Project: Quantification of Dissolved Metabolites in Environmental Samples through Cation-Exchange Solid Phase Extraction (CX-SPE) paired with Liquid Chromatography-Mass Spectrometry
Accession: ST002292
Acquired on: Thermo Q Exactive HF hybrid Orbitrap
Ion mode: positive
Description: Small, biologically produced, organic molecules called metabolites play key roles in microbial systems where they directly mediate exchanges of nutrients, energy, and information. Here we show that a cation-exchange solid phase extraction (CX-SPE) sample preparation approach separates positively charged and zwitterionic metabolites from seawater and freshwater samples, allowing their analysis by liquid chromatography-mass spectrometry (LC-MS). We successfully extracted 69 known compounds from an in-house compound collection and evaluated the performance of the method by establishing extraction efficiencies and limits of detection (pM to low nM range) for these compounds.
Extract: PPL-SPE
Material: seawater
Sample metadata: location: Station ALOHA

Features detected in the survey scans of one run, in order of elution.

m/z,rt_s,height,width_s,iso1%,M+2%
262.912,872,1.8e4,17,-,-
310.877,876,2.8e4,15,-,-
204.913,877,1.4e5,14,-,-
222.911,877,3.4e4,12,-,-
376.008,877,2.2e4,14,-,-
298.880,877,2.2e4,13,-,-
222.879,877,1.8e4,25,-,-
180.894,878,5.4e4,13,-,-
276.898,878,3.4e4,11,-,-
223.945,878,3.3e4,12,-,-
270.885,879,5.0e4,17,-,-
220.887,879,2.0e4,17,-,-
346.844,879,1.8e4,8,-,-
306.852,879,6.7e4,9,-,-
166.916,879,2.8e4,12,-,-
284.870,880,1.4e5,8,-,-
404.819,880,6.6e4,6,-,-
300.843,880,2.6e4,6,-,-
426.801,880,1.7e4,5,-,-
354.026,881,9.1e4,10,-,-
502.788,881,6.6e4,4,-,-
264.884,881,5.6e4,4,-,-
473.976,881,5.4e4,5,-,-
398.811,881,3.7e4,5,-,-
384.832,881,3.1e4,4,-,-
524.770,881,2.6e4,5,-,-
497.832,881,2.4e4,4,-,-
401.870,881,2.2e4,5,-,-
296.045,882,5.4e4,10,-,-
251.991,882,4.8e4,27,-,-
377.882,882,4.2e4,5,-,-
607.869,882,3.2e4,4,-,-
492.876,882,3.1e4,4,-,-
396.395,883,6.7e4,425,27,-
61.042,883,2.3e4,28,-,-
217.077,884,1.4e5,19,-,-
220.916,884,1.2e5,25,-,-
213.094,884,4.1e4,10,-,-
442.804,885,1.9e4,14,-,-
223.005,885,1.8e4,14,-,-
251.985,885,1.6e4,15,-,-
139.979,886,4.7e4,11,-,-
135.032,886,2.9e4,11,-,-
580.919,886,2.3e4,8,-,-
134.025,886,2.0e4,10,-,-
590.063,886,2.0e4,9,-,-
822.991,887,8.0e4,8,28,30
120.957,887,5.3e4,11,-,-
260.001,887,4.6e4,15,-,-
153.957,887,3.8e4,12,-,-
650.500,887,3.5e4,8,47,-
714.949,887,2.4e4,14,-,-
695.914,887,2.4e4,9,-,-
250.025,887,2.3e4,9,-,-
114.055,887,2.0e4,60,-,-
829.942,887,2.0e4,10,-,-
460.983,887,1.8e4,6,-,-
825.468,887,1.7e4,11,-,-
211.005,887,1.7e4,8,-,-
482.965,888,1.4e5,10,-,-
597.959,888,1.2e5,11,-,-
235.950,888,1.2e5,11,-,-
323.056,888,9.8e4,26,-,-
179.010,888,9.0e4,11,-,-
250.017,888,8.5e4,8,-,-
221.008,888,8.3e4,15,-,-
276.964,888,7.2e4,11,-,-
712.952,888,7.1e4,14,-,-
465.925,888,6.1e4,9,23,32
391.958,888,5.3e4,9,-,-
218.974,888,4.9e4,15,-,-
365.011,888,4.9e4,8,-,-
350.932,888,4.7e4,8,-,-
254.973,888,4.2e4,10,-,-
292.942,888,3.5e4,10,-,-
470.881,888,2.8e4,19,-,-
599.955,888,2.7e4,12,-,-
294.975,888,2.6e4,10,-,-
217.085,888,2.5e4,16,-,-
232.991,888,2.5e4,9,-,-
575.977,888,2.4e4,7,-,-
262.034,888,2.4e4,14,-,-
134.027,888,2.3e4,8,-,-
767.971,888,2.2e4,10,-,-
765.494,888,2.2e4,8,-,-
369.966,888,2.2e4,11,-,-
278.961,888,2.0e4,8,-,-
249.020,888,1.9e4,7,-,-
366.909,888,1.8e4,9,-,-
116.002,889,3.0e4,10,-,-
126.077,889,2.6e4,39,-,-
710.475,889,2.3e4,11,69,-
766.492,889,2.1e4,7,-,-
278.891,889,2.0e4,8,-,-
236.985,889,1.9e4,14,-,-
350.944,889,1.7e4,10,-,-
317.991,890,2.7e4,11,-,-
827.946,891,4.6e4,12,-,-
322.855,891,2.1e4,12,-,-
484.961,891,1.8e4,15,-,-
95.044,892,1.9e4,35,-,-
216.078,893,4.1e4,18,-,-
246.021,893,2.7e4,18,-,-
290.072,896,6.5e4,19,-,-
103.956,896,2.3e4,363,-,-
105.045,897,7.1e4,96,-,-
602.914,897,4.1e4,19,-,-
717.908,897,3.4e4,17,-,-
97.065,897,1.9e4,211,-,-
112.062,898,6.4e4,16,-,-
372.926,898,5.2e4,20,-,-
487.920,898,5.1e4,19,-,-
96.056,898,5.1e4,10,-,-
158.912,898,4.1e4,28,-,-
126.077,898,3.0e4,10,-,-
475.836,898,2.1e4,18,-,-
97.051,898,2.0e4,13,-,-
108.045,898,1.8e4,29,-,-
70.041,898,1.8e4,21,-,-
257.932,899,1.1e5,22,-,-
183.965,899,9.4e4,31,-,-
240.906,899,6.2e4,24,-,-
377.882,899,4.6e4,8,-,-
492.876,899,4.1e4,6,-,-
607.869,899,3.7e4,8,-,-
497.831,899,3.3e4,7,-,-
460.814,899,3.0e4,16,-,-
722.863,899,2.9e4,7,-,-
449.337,899,2.5e4,27,-,-
442.274,899,2.0e4,47,-,-
727.818,899,1.7e4,5,-,-
278.862,900,7.9e4,11,-,-
264.884,900,5.5e4,12,-,-
340.865,900,4.7e4,31,-,-
398.811,900,3.5e4,10,-,-
612.824,900,2.7e4,8,-,-
518.761,900,2.0e4,9,-,-
98.985,900,1.8e4,57,-,-
502.787,901,7.3e4,8,-,-
252.138,901,4.8e4,9,-,-
617.780,901,3.4e4,6,-,-
144.934,901,3.1e4,32,-,-
401.869,901,2.6e4,9,-,-
593.924,901,2.5e4,8,-,-
622.736,901,2.5e4,10,-,-
384.832,901,2.4e4,10,-,-
312.040,901,2.1e4,12,-,-
480.791,901,1.7e4,7,-,-
133.063,901,1.7e4,22,-,-
113.046,901,1.7e4,49,-,-
354.026,902,8.7e4,27,-,-
404.819,902,6.6e4,11,-,-
473.976,902,5.1e4,10,-,-
313.143,902,2.1e4,434,-,-
98.060,902,2.0e4,106,-,-
296.045,903,5.7e4,16,-,-
524.770,903,3.0e4,7,-,-
300.844,903,2.4e4,17,-,-
591.403,903,2.1e4,13,-,-
325.884,903,2.0e4,13,-,-
93.034,903,1.6e4,57,-,-
352.259,903,1.6e4,116,-,-
224.979,904,4.8e4,52,-,-
426.801,904,3.1e4,11,-,-
303.902,904,2.2e4,18,-,-
190.108,904,1.7e4,109,-,-
180.894,905,6.5e4,41,-,-
126.077,905,2.2e4,20,-,-
272.970,906,8.5e4,162,-,-
166.916,906,3.1e4,40,-,-
346.844,906,2.5e4,22,-,-
324.850,906,1.8e4,23,-,-
180.109,907,1.7e4,166,-,-
306.852,908,8.3e4,23,-,-
322.826,910,1.8e4,19,-,-
198.124,910,1.6e4,156,-,-
223.945,913,4.1e4,102,-,-
235.081,914,3.6e4,167,-,-
405.199,916,4.5e4,71,-,-
220.887,916,2.7e4,47,-,-
376.008,916,2.5e4,68,-,-
222.879,919,2.2e4,60,-,-
420.877,925,1.7e4,57,-,-
250.051,926,6.2e4,71,-,-
193.095,928,3.3e4,84,-,-
245.079,928,2.4e4,110,-,-
92.071,928,2.1e4,65,-,-
78.956,934,3.5e4,388,-,-
477.215,936,3.1e4,27,-,-
126.103,937,7.5e4,6,-,-
117.103,937,3.4e4,7,-,-
144.113,937,3.3e4,5,-,-
128.082,937,3.1e4,11,-,-
142.098,937,2.3e4,33,-,-
140.118,937,2.2e4,32,-,-
168.113,937,1.9e4,50,-,-
145.097,937,1.8e4,26,-,-
167.093,937,1.6e4,118,-,-
139.098,937,1.6e4,45,-,-
126.078,938,2.5e4,88,-,-
